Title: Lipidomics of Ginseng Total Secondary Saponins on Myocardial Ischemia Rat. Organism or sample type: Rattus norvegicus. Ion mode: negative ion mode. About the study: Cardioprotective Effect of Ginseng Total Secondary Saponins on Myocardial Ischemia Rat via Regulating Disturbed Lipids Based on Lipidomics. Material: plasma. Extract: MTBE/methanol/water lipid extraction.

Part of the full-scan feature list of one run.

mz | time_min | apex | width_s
589.353 | 7.70 | 2.1e3 | 9
588.105 | 7.70 | 1.9e3 | 5
588.033 | 7.70 | 1.1e3 | 5
1098.639 | 7.72 | 2.5e3 | 8
718.288 | 7.74 | 3.1e3 | 8
792.494 | 7.74 | 2.4e3 | 22
724.306 | 7.74 | 1.9e3 | 7
588.212 | 7.74 | 1.8e3 | 5
600.390 | 7.76 | 4.4e3 | 27
587.993 | 7.76 | 9.1e2 | 6
1043.614 | 7.78 | 4.6e3 | 4
995.613 | 7.78 | 4.4e3 | 9
627.409 | 7.78 | 2.7e3 | 17
855.585 | 7.78 | 2.2e3 | 10
939.645 | 7.79 | 1.6e3 | 10
904.576 | 7.81 | 2.2e3 | 13
838.562 | 7.83 | 5.6e3 | 5
1052.656 | 7.85 | 4.5e3 | 4
792.577 | 7.85 | 2.9e3 | 4
1025.637 | 7.87 | 4.4e3 | 5
624.293 | 7.87 | 3.2e3 | 5
670.289 | 7.89 | 5.0e3 | 8
480.304 | 7.89 | 2.4e3 | 5
598.290 | 7.89 | 2.1e3 | 5
949.673 | 7.94 | 2.4e3 | 27
550.352 | 7.98 | 3.8e3 | 4
791.491 | 8.01 | 4.5e3 | 21
600.390 | 8.01 | 4.4e3 | 5
625.309 | 8.01 | 2.6e3 | 11
541.324 | 8.03 | 6.1e3 | 6
1053.658 | 8.05 | 5.6e3 | 10
610.419 | 8.05 | 3.8e3 | 9
1035.814 | 8.05 | 2.8e3 | 7
584.320 | 8.05 | 1.9e3 | 9
540.074 | 8.05 | 1.8e3 | 7
517.840 | 8.07 | 3.5e3 | 7
1035.384 | 8.07 | 1.6e3 | 9
584.357 | 8.08 | 4.2e3 | 12
1036.582 | 8.08 | 2.6e3 | 6
541.346 | 8.08 | 2.6e3 | 9
1036.763 | 8.08 | 2.1e3 | 5
1035.345 | 8.08 | 2.0e3 | 4
1035.903 | 8.08 | 1.7e3 | 4
1035.865 | 8.08 | 1.6e3 | 9
540.062 | 8.08 | 1.4e3 | 12
725.510 | 8.10 | 3.7e3 | 7
1036.724 | 8.10 | 2.9e3 | 6
1036.487 | 8.10 | 1.5e3 | 5
1035.917 | 8.10 | 1.4e3 | 4
1035.413 | 8.10 | 1.3e3 | 9
540.103 | 8.10 | 1.1e3 | 9
1105.659 | 8.14 | 6.0e3 | 10
532.299 | 8.14 | 3.4e3 | 14
541.315 | 8.14 | 3.3e3 | 5
624.293 | 8.14 | 2.8e3 | 17
677.497 | 8.14 | 2.4e3 | 7
452.279 | 8.15 | 5.3e3 | 8
568.353 | 8.15 | 3.8e3 | 7
670.289 | 8.17 | 5.0e3 | 10
791.491 | 8.19 | 5.0e3 | 21
676.306 | 8.21 | 3.3e3 | 9
742.500 | 8.23 | 3.0e3 | 7
588.331 | 8.25 | 2.1e3 | 29
740.476 | 8.28 | 1.0e3 | 11
507.329 | 8.32 | 5.1e3 | 12
702.322 | 8.34 | 6.2e3 | 10
600.390 | 8.34 | 5.3e3 | 22
1104.688 | 8.34 | 4.4e3 | 7
610.373 | 8.34 | 2.4e3 | 12
566.274 | 8.34 | 2.3e3 | 7
696.305 | 8.36 | 6.1e3 | 8
584.357 | 8.36 | 3.1e3 | 8
506.318 | 8.36 | 3.0e3 | 12
724.507 | 8.37 | 5.8e3 | 13
624.305 | 8.37 | 3.8e3 | 10
558.315 | 8.37 | 3.8e3 | 8
792.494 | 8.37 | 3.0e3 | 7
650.309 | 8.37 | 2.6e3 | 9
567.367 | 8.37 | 2.2e3 | 10
610.419 | 8.37 | 1.6e3 | 9
828.555 | 8.39 | 5.6e3 | 10
627.409 | 8.39 | 4.2e3 | 22
820.607 | 8.39 | 1.8e3 | 17
949.673 | 8.41 | 2.8e3 | 15
602.387 | 8.41 | 2.3e3 | 8
566.202 | 8.41 | 1.4e3 | 5
594.339 | 8.43 | 6.4e3 | 7
592.362 | 8.45 | 6.0e3 | 5
478.295 | 8.46 | 6.4e3 | 8
1075.698 | 8.46 | 3.9e3 | 17
592.323 | 8.50 | 1.6e3 | 4
860.549 | 8.52 | 4.0e3 | 7
1063.699 | 8.61 | 4.2e3 | 3
571.337 | 8.61 | 4.0e3 | 8
494.326 | 8.61 | 2.6e3 | 4
660.350 | 8.66 | 3.4e3 | 5
620.356 | 8.70 | 4.5e3 | 7
540.331 | 8.79 | 4.9e3 | 11
564.332 | 8.79 | 1.7e3 | 11
581.366 | 8.88 | 3.1e3 | 7
